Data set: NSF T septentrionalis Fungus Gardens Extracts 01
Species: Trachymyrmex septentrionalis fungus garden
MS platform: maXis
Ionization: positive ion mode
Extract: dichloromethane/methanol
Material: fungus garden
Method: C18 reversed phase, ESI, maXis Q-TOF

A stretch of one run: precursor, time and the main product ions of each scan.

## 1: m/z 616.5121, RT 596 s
strong (>30%): 204.1241 552.4572 566.4815 567.4822 584.4814 598.5063 616.5047
medium (5-30%): 177.0933 186.1132 200.0840 235.0992 243.2140 249.0759 267.0848 277.1431 283.2399 357.3205 399.3590 431.3558 534.4446 541.4708 548.4648 585.4972 597.4872 599.5031 613.5504 614.4434 614.5703

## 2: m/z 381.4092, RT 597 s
strong (>30%): 298.3127
medium (5-30%): 184.1806 215.1734 233.2294 281.1833 287.2533 299.3227 318.3197 319.3275 320.3375 350.3479 365.3509 379.3181

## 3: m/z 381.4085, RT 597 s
strong (>30%): 298.3109
medium (5-30%): 177.1678 226.0695 241.1917 247.0612 298.6837 299.3166 300.3217 310.3532 319.3197 321.3294 350.0403 350.3782
weak (<5%): 318.3091

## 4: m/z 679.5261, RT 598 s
strong (>30%): 279.1326 391.2606 679.5236
medium (5-30%): 190.1779 251.1348 280.1416 307.2040 327.0830 335.1987 353.2065 392.2618 409.2687 437.3376 453.2218 465.3340 483.3498 521.3930 551.3303 565.3213 567.3972 595.4752 677.4763
weak (<5%): 276.2328 335.2716 363.2604 410.2750 552.3195 561.4921

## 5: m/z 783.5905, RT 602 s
strong (>30%): 184.0743 357.0691 781.1865
medium (5-30%): 175.1525 203.1058 225.0555 269.9961 277.1140 296.1176 299.0633 300.0581 302.0608 323.1613 333.1691 341.0190 355.0690 356.0798 358.0729 359.0295 359.0603 361.0299 362.0223 418.0379 545.5051 593.4167 705.5363 706.5532 781.5174

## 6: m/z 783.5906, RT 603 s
strong (>30%): 184.0752 357.0688 361.0321 705.5430 706.5422 781.2017 783.5839
medium (5-30%): 185.0704 189.1656 215.1792 223.0660 224.0632 225.0381 257.2420 259.2482 299.0694 301.0640 302.0611 329.3166 355.0696 358.0619 363.0255 421.2508 475.1533 482.3033 593.4052 727.5147 780.5331

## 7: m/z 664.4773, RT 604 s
strong (>30%): 552.3525 664.4787
medium (5-30%): 177.1299 193.1181 219.1772 220.1780 234.1494 253.1388 262.1460 278.1402 288.1284 324.1360 334.2055 335.2087 380.2047 390.2581 396.2360 409.3571 433.2952 440.2227 492.3292 508.3566 551.3464 553.3513 554.3753 661.4696 661.5206 662.4935

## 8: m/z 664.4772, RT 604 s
strong (>30%): 552.3508 664.4765
medium (5-30%): 234.1460 261.1340 278.1366 334.2009 336.2150 352.1165 380.2080 436.2693 440.2317 492.3348 553.3559 554.3606 604.4575 661.4851 662.4909
weak (<5%): 221.0874 279.1401 441.2353 446.3286 449.3431 548.3869 549.3881 647.4176 661.4496 661.5414 662.6355

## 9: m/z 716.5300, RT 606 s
strong (>30%): 221.0788 249.0759 265.0716 267.0872 285.0973 573.4870 575.4991
medium (5-30%): 181.1527 224.1082 239.0885 247.0599 255.2168 277.2143 286.0958 295.1495 338.2926 339.1353 341.1588 350.2011 397.2230 411.3567 424.2640 547.4752 563.3723 574.4875 603.5429 713.4604 714.4905

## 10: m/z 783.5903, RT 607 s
strong (>30%): 184.0726 508.4055 593.4217 705.5417 706.5286 783.5848
medium (5-30%): 187.1412 203.0327 203.1759 233.0881 249.1490 273.1516 313.2740 335.2474 337.1236 338.1104 417.2994 451.2599 463.3543 477.2993 547.3964 707.5718 754.5480 780.4876 780.5657 781.4864 781.5407 781.6204

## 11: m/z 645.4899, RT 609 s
strong (>30%): 177.0890 193.1194 265.1776 309.2065 337.2360 378.2255
medium (5-30%): 178.0906 185.0953 188.1124 190.1203 194.1218 245.1160 276.1624 281.1766 286.1449 304.1564 310.2089 322.1658 332.2191 335.2169 338.2275 360.2144 406.2227 425.3231 469.3536 470.3532 643.4888 643.5996

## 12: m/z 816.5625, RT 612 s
strong (>30%): 816.5549
medium (5-30%): 184.0768 263.0924 265.1117 281.1004 283.1221 320.1542 323.1115 362.1589 391.2755 411.3585 573.4913 587.5388 757.5538 814.5394
weak (<5%): 217.1925 235.0945 284.1161 293.1732 324.1384 335.1686 343.1378 363.1607 514.3608 582.4722 705.4366 812.6302 813.5651

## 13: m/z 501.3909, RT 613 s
strong (>30%): 469.3639 501.3892
medium (5-30%): 470.3633
weak (<5%): 217.1606 471.3658

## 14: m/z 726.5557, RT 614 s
strong (>30%): 228.0879 246.1485 290.1363 336.1439 340.2105 452.3394 554.4073
medium (5-30%): 182.0824 200.0908 209.0763 211.0621 237.0754 239.0910 244.1311 292.1467 308.1523 318.1304 322.2014 330.1572 337.1424 354.2282 396.2762 424.2702 442.2749 470.3537 589.5323 666.5283 667.5320

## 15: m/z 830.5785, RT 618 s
strong (>30%): 830.5732
medium (5-30%): 197.0830 295.1134 297.1346 334.1639 650.5699 651.5726 668.5806 770.5566 771.5742 828.5573
weak (<5%): 198.0817 235.0954 260.1625 270.1441 277.1058 279.1240 306.1638 335.1671 336.1703 337.1323 352.1770 407.2397 468.3767 498.4102 652.5820 653.5759 768.5298

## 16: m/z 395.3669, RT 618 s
strong (>30%): 171.1155 187.1510 199.1469 213.1610 215.1844 241.1970 261.2596 275.2674 312.3260 325.2953
medium (5-30%): 173.1316 177.1645 183.1786 185.1411 193.1966 199.1230 231.2151 237.0843 249.2572 253.1955 255.2148 256.2201 271.2036 279.2080 283.2542 297.2544 314.2965 379.3284

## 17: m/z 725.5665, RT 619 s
strong (>30%): 220.1324 266.1390 294.1342
medium (5-30%): 185.0806 201.1649 213.1627 215.1787 222.1577 241.1945 247.1732 248.1220 276.1222 291.1388 295.1368 308.1449 312.1482 337.1433 340.2140 407.3315 443.2749 480.3358 481.3286 505.3529 536.3937 585.4905 722.5175 723.5053 723.5704

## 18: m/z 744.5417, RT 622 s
strong (>30%): 744.5392
medium (5-30%): 208.2063 251.0909 265.2733 271.1194 280.1552 308.1506 413.2560 546.5208 572.3948 599.5018 600.5062 632.4090 666.5389 684.5274 688.5146 742.5240
weak (<5%): 195.0679 253.1092 261.2172 263.2339 278.1481 299.2066 317.2456 389.2587 536.3951 564.5445 687.4698

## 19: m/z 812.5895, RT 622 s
strong (>30%): 184.0724 197.0824 314.1254 338.1605 338.2348 366.2247 426.2565 427.2451 468.3022 538.3779 539.3831 752.5676 753.5691
medium (5-30%): 201.1373 212.0522 226.1067 229.2033 235.2063 237.0944 254.1069 255.0836 356.1683 441.3225 510.3113 556.3850 808.6176 810.5588 810.6224

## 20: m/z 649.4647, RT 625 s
strong (>30%): 647.4489 649.4600
medium (5-30%): 211.0594 213.0798 261.2224 278.2478 423.1988 474.2959 475.3008 476.3023 477.3203 535.3172 536.3287 537.3262 587.4346 588.4296 589.4409 634.5787
weak (<5%): 203.1777 263.2034 291.2050 305.2650 356.3488 378.3180 431.3199 462.2763 535.3884 646.6141

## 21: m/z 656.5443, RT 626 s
strong (>30%): 197.0847 225.0793 268.1926 297.2086 313.2726 379.3286 467.3742 507.4072 544.3601 545.3516
medium (5-30%): 179.0658 206.0484 221.0801 222.1828 234.0919 251.1914 277.2126 279.2557 280.2354 286.1983 314.2702 339.2073 436.3864 468.3777 477.3383 481.2745 482.3882 508.4099

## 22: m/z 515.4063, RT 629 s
strong (>30%): 483.3793 515.4060
medium (5-30%): 484.3837
weak (<5%): 483.4586 485.3849

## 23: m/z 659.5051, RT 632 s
strong (>30%): 546.3770 659.5034
medium (5-30%): 227.0910 228.0925 313.2714 434.2497 453.3526 547.3794 657.4788 657.5067
weak (<5%): 207.0685 208.0667 209.0780 223.0964 225.0755 264.1255 353.2715 411.3592 417.2434 454.3478 467.3691 488.3426 489.3297 548.3797 549.3439 591.5074 592.5067 656.4818

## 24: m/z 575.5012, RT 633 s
strong (>30%): 218.1601 515.4176 517.4196
medium (5-30%): 187.1459 189.1629 196.0632 207.1718 236.1645 251.1782 253.1826 271.1877 296.0970 313.2695 314.2760 316.1959 334.1600 448.3944 463.3128 482.4532 483.3757 484.3828 512.5019 513.3746 518.4191 532.4156 539.2615 547.4283 552.2847

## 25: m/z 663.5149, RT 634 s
strong (>30%): 663.5121
medium (5-30%): 227.0904 351.2494 407.2722 423.3615 551.3511 660.4973 661.4629
weak (<5%): 173.0823 211.0919 262.1287 266.2490 284.2662 295.2482 301.0504 315.1901 405.3653 445.4474 485.3548 489.3203 491.3279 506.3835 548.3844 549.3208 549.4766 603.4544 621.4466 660.6373

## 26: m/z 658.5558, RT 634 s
strong (>30%): 313.2737 453.3563 546.3799 656.4839
medium (5-30%): 194.1269 203.1898 207.0617 213.1152 223.0977 225.0724 227.0917 228.0870 229.1455 239.2404 241.0749 241.0923 266.1290 269.1048 279.2288 314.2752 353.2687 405.3550 455.3668 506.3711 544.3597 545.3588 547.3799 592.4948

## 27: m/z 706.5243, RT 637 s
strong (>30%): 565.3467 594.4016 691.4863 706.5266
medium (5-30%): 177.0889 245.2278 265.1729 313.2734 336.2219 337.2353 434.3074 436.2713 439.2043 448.3412 453.2188 454.2259 492.3258 548.3940 550.4095 551.4161 563.4999 564.5109 566.3468 579.3546 692.4823
weak (<5%): 437.2731 704.4747 704.5768

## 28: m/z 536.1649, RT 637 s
strong (>30%): 299.0604
medium (5-30%): 225.0427 239.0991 262.2513 281.0496 282.0561 282.2795 283.0533 283.2831 300.0634 301.0579 307.0527 307.1092 326.9671 341.0113 344.9775 345.9725 346.9802 359.0283 360.0246 534.3910
weak (<5%): 256.2636 266.2875 281.2921 415.0365 416.0432 533.4203 533.5475

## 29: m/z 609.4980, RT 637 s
strong (>30%): 439.2020 495.2653 496.2686
medium (5-30%): 165.0932 181.1641 183.1359 191.1407 203.1033 219.2117 223.0675 249.1600 251.2370 252.2373 282.2744 313.2709 328.1909 336.3250 383.1525 384.1454 419.4397 429.3912 440.2066 497.2708 551.3313 591.5078 606.5432 607.4780 607.5778

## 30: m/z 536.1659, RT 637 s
strong (>30%): 281.0509 299.0606
medium (5-30%): 219.1568 222.0860 223.1184 226.0451 226.2111 233.1517 239.0954 281.1122 282.2811 293.0636 300.0617 301.0583 326.9771 327.9661 338.3372 341.0090 344.9735 345.9770 355.0702 359.0294 363.1620 401.0164 416.0388 473.3005 515.5065 533.4511

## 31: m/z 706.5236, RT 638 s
strong (>30%): 177.0896 265.1771 337.2333 563.5026 565.3517 566.3471 594.4005 691.4836 692.4835 706.5263
medium (5-30%): 178.0846 193.1204 196.1069 266.1791 338.2352 339.2433 344.1846 425.3242 438.2897 439.2081 548.3917 550.4127 564.5030 579.3630 595.3948 604.4568 693.4894 704.5646

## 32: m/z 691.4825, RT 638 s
strong (>30%): 327.0764 453.2210 565.3404 689.5246 691.4886
medium (5-30%): 221.1203 239.1766 239.2474 246.1460 252.0464 269.1831 275.2729 299.1471 349.2350 351.2485 353.2785 377.2814 397.3475 408.2713 442.2354 454.2308 464.3379 535.5091 566.3410 570.4863 576.5082 577.3525 579.3521

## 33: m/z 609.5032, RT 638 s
strong (>30%): 313.2783 439.2018 495.2665
medium (5-30%): 179.1448 195.1001 213.0358 217.1163 226.1039 234.2285 251.0461 251.2388 257.2444 261.2138 262.2172 263.0460 279.2269 280.2327 314.2853 321.2278 341.3189 383.1341 440.2047 496.2706 551.3322 575.4647 591.4902 592.5121 607.4708

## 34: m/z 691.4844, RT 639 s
strong (>30%): 327.0746 439.2047 565.3446 689.5267 691.4898
medium (5-30%): 237.2275 238.0823 257.0457 260.2406 261.2196 323.2744 351.2542 387.2358 399.3660 407.2876 423.3676 424.3521 453.2106 454.2223 549.4878 566.3500 579.3514 580.3566 594.5425 597.4781 657.4800 688.5246 689.6794

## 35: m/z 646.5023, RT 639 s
strong (>30%): 377.3185 378.3227
medium (5-30%): 177.0877 185.1363 193.1205 251.1812 269.1939 375.2962 379.3371 425.3376 541.4196 644.4920
weak (<5%): 191.1268 209.1241 211.0641 220.1218 265.1826 283.2392 337.2337 342.2207 367.0885 393.3123 394.3188 395.3274 497.3714 560.4573 599.5015 628.5269

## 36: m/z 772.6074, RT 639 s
strong (>30%): 377.3188
medium (5-30%): 191.1309 199.1088 207.0351 213.0294 239.1492 250.1234 262.1071 313.2765 314.2782 321.2775 375.2383 378.3256 393.3184 415.3050 421.2572 422.2670 424.3596 433.3026 442.3496 454.3523 475.3269 497.2964 513.3152 543.5071 598.4897 610.4420 636.4221

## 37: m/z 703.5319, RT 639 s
strong (>30%): 177.0886 193.1168 265.1774 337.2327 425.3167 429.0790 446.3044 550.4141 563.5068 564.5023 594.4044 643.5013 700.5078 701.5805
medium (5-30%): 177.1639 226.1613 270.1121 283.1185 288.1243 353.2631 356.0663 378.3202 391.2980 436.2698 492.3281 497.3880 595.3989 701.5085

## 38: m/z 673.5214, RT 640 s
strong (>30%): 177.0878 193.1186 265.1787 337.2346
medium (5-30%): 178.0816 194.1215 209.1528 221.2248 249.1448 266.1817 338.2379 339.2419 425.3198 497.3777 498.3834 670.5057 671.5142
weak (<5%): 177.0624 244.2141 263.1659 265.2482 327.2896 353.2625 426.3399 515.3823 573.4902 638.4462 671.4724

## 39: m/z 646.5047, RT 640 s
strong (>30%): 177.0893 193.1206 337.2355 377.3199
medium (5-30%): 178.0905 179.1073 181.1075 194.1162 232.2300 235.1686 249.1417 251.1667 251.1837 265.1825 281.2084 338.2361 341.2478 343.2866 353.2615 378.3225 393.3183 411.3593 497.3798 498.3857 643.5921 644.4905 644.6104 646.4965

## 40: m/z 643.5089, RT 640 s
strong (>30%): 177.0881 193.1195 337.2335 377.3192 497.3794
medium (5-30%): 178.0921 179.1008 209.1520 249.1472 307.2982 311.2322 313.2715 338.2463 353.2642 355.2434 365.1914 378.3297 411.3554 498.3784 513.2560 569.4753
weak (<5%): 175.1603 194.1208 202.0675 243.2090 336.3221 412.3693 425.3374

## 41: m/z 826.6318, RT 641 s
strong (>30%): 197.0814 309.2781
medium (5-30%): 183.0584 191.0717 193.0676 198.0832 199.1221 205.0879 207.1812 211.0628 212.0680 213.1646 223.1463 235.0954 237.1151 257.2254 263.1449 264.1347 268.1137 307.2612 310.2799 311.2923 314.3036 693.5079 793.6003 809.6026 824.1931 824.6188

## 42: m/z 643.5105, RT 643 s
strong (>30%): 177.0884 193.1182 337.2361 497.3825
medium (5-30%): 175.0148 179.1048 193.1633 194.1192 209.1534 224.2028 249.1828 251.1780 252.2583 265.1800 282.2702 302.1802 313.2942 338.2393 353.2667 391.3427 411.3606 484.3824 498.3820 511.3825 627.4597 641.4676 641.5049 641.5892

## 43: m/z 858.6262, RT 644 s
strong (>30%): 293.1082 309.0934 311.1120 312.1204
medium (5-30%): 209.0878 258.1620 263.1296 283.1079 290.0343 291.0825 329.1234 365.1582 367.1772 368.1820 369.1794 385.1803 391.1542 395.3193 496.4194 540.3060 552.3662 663.3289 786.0024 801.5394 802.5550 843.5994 855.5869 856.5775

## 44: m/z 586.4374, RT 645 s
strong (>30%): 474.3124 475.3179
medium (5-30%): 418.2508 419.2523 476.3096 530.3741 531.3783
weak (<5%): 324.2085 362.1786 586.4432

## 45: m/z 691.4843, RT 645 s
strong (>30%): 565.3430 691.4865
medium (5-30%): 229.1943 240.1610 250.1807 251.0608 264.2724 267.2063 273.2070 275.1674 287.1809 290.1939 311.2945 327.0679 329.0808 377.2923 439.1921 440.1960 453.2195 454.2310 459.3061 483.3546 530.3793 557.5222 566.3414 579.3533 612.5659 626.6390

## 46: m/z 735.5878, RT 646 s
strong (>30%): 391.2605 521.3906
medium (5-30%): 233.1310 234.1065 237.1048 251.1343 279.1332 279.1530 288.1962 290.1341 298.2747 307.1920 392.2633 409.2630 410.2826 427.2817 493.3952 522.3951 523.4051 539.3989 571.4866 577.4469 623.4473 651.5359 657.4256 731.4108 732.4145 735.5848

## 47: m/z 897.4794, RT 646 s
strong (>30%): 563.2292 564.2252 619.2886
medium (5-30%): 205.1134 312.1706 415.1717 416.1782 534.9919 560.9932 565.2386 565.3904 569.3099 620.3015 675.3512 676.3516 683.0125 711.2858 731.4225 732.4257 745.5201 767.3508 769.3738 797.4763 817.5851
weak (<5%): 471.2378 562.9995 586.4515 849.5181

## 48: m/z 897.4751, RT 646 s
strong (>30%): 563.2296 564.2377 619.2899 675.3431
medium (5-30%): 249.1024 353.1696 390.2596 415.1816 453.2268 457.1790 471.2290 527.2270 527.2869 546.2768 563.2938 581.2466 620.2842 621.2892 676.3531 702.3992 711.2653 712.2989 731.4173 732.4131 768.3429 823.4080
weak (<5%): 563.3202 729.2930

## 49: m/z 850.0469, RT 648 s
strong (>30%): 807.9983
medium (5-30%): 299.0723 301.0485 355.0740 357.0645 374.0968 415.0244 418.2612 429.3931 565.4196 595.4637 788.5527 790.5585 800.5607 809.0049 818.5706 847.5969
weak (<5%): 356.0807 371.0948 395.2949 664.4621

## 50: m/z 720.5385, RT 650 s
strong (>30%): 608.4151 720.5349
medium (5-30%): 199.1142 214.2099 232.2086 319.2257 341.3132 381.3498 384.3612 391.2736 393.2917 423.3567 426.3848 436.2605 439.3619 443.2754 452.3080 467.0068 496.2933 537.4518 549.3928 564.4318 577.5242 578.5199 609.4086 610.4307 703.4829 705.5058

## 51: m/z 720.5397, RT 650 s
strong (>30%): 608.4130 720.5385
medium (5-30%): 392.2833 436.2679 452.3012 454.2304 496.2876 497.2921 548.4037 564.4221 566.4239 577.5172 579.3702 609.4182 660.5133 705.5072 706.5306
weak (<5%): 182.0473 193.0852 235.1488 258.2256 260.1331 411.3836 454.3099 565.4235 567.4827 610.4224 704.6080
